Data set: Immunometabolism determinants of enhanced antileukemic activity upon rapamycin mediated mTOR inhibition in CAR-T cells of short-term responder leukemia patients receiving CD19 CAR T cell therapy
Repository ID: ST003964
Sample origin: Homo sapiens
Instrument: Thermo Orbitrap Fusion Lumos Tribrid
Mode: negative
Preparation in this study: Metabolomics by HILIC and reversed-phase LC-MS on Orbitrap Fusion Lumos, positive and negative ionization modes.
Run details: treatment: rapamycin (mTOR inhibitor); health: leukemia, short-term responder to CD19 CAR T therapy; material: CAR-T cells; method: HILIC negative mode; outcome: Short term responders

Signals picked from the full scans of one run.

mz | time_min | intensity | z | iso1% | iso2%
480.1230 | 11.82 | 8.6e4 | - | - | -
72.9931 | 11.83 | 2.1e5 | - | - | -
77.0546 | 11.83 | 4.9e4 | - | - | -
292.0722 | 11.83 | 4.7e4 | - | - | -
398.1197 | 11.84 | 3.6e5 | 1 | 13 | -
302.1010 | 11.84 | 8.4e4 | - | - | -
354.0725 | 11.84 | 7.3e4 | - | - | -
114.0276 | 11.84 | 6.1e4 | - | - | -
573.2199 | 11.84 | 5.6e4 | - | - | -
141.0105 | 11.84 | 4.9e4 | - | - | -
146.0589 | 11.85 | 1.1e5 | - | - | -
361.0742 | 11.85 | 8.4e4 | - | - | -
484.1680 | 11.85 | 7.8e4 | 1 | 25 | -
218.0670 | 11.85 | 7.4e4 | - | - | -
214.0486 | 11.85 | 5.5e4 | - | - | -
566.1714 | 11.85 | 4.0e4 | - | - | -
128.0353 | 11.86 | 3.9e5 | 1 | 6 | -
230.0395 | 11.86 | 1.2e5 | - | - | -
395.1161 | 11.86 | 1.1e5 | - | - | -
101.0721 | 11.86 | 6.6e4 | - | - | -
109.0408 | 11.86 | 5.2e4 | - | - | -
164.0387 | 11.86 | 4.8e4 | - | - | -
343.0635 | 11.86 | 4.1e4 | - | - | -
94.9806 | 11.88 | 2.4e5 | - | - | -
161.0092 | 11.88 | 1.7e5 | - | - | -
397.0045 | 11.88 | 1.6e5 | 1 | 19 | 11
378.9941 | 11.88 | 8.1e4 | - | - | -
303.0511 | 11.88 | 6.7e4 | - | - | -
391.0712 | 11.88 | 5.7e4 | - | - | -
481.1643 | 11.88 | 5.1e4 | - | - | -
167.0438 | 11.88 | 5.0e4 | - | - | -
309.0681 | 11.89 | 2.0e5 | 1 | 9 | -
265.0207 | 11.89 | 1.0e5 | - | - | -
162.0155 | 11.89 | 1.0e5 | - | - | -
74.0358 | 11.89 | 4.7e4 | - | - | -
341.0086 | 11.89 | 4.2e4 | - | - | -
381.0528 | 11.89 | 4.0e4 | - | - | -
203.0206 | 11.89 | 1.1e5 | - | - | -
145.0671 | 11.89 | 8.2e4 | - | - | -
98.9720 | 11.90 | 4.1e5 | - | - | -
